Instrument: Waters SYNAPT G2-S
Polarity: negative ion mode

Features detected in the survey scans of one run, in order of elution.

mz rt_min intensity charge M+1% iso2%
511.172 11.01 1.6e3 1 35 -
460.194 11.01 1.5e3 1 43 -
415.189 11.01 7.8e2 - - -
450.166 11.01 7.1e2 - - -
397.245 11.01 6.9e2 - - -
323.204 11.01 6.6e2 - - -
535.212 11.01 6.1e2 - - -
433.132 11.01 5.3e2 - - -
232.924 11.01 4.3e2 - - -
192.990 11.01 4.2e2 - - -
412.191 11.01 4.1e2 - - -
469.209 11.03 1.1e3 - - -
316.947 11.03 6.1e2 - - -
242.221 11.03 4.3e2 - - -
301.217 11.05 1.2e3 - - -
423.223 11.05 6.2e2 - - -
435.309 11.05 5.7e2 - - -
731.065 11.05 5.0e2 - - -
322.213 11.06 1.8e3 - - -
476.200 11.06 1.7e3 - - -
497.271 11.06 1.1e3 - - -
449.310 11.06 1.0e3 - - -
197.155 11.06 5.3e2 - - -
118.933 11.06 5.2e2 - - -
361.160 11.06 5.0e2 - - -
441.269 11.06 4.7e2 - - -
543.316 11.08 9.4e2 - - -
405.267 11.08 6.5e2 - - -
707.497 11.08 5.0e2 - - -
615.374 11.08 4.5e2 - - -
437.325 11.10 1.0e3 - - -
671.177 11.10 9.6e2 - - -
689.187 11.10 8.4e2 - - -
481.283 11.10 4.8e2 - - -
266.986 11.10 4.7e2 - - -
717.182 11.10 4.0e2 - - -
584.011 11.11 1.7e3 - - -
430.196 11.11 7.2e2 - - -
613.210 11.11 7.1e2 - - -
790.462 11.11 6.5e2 - - -
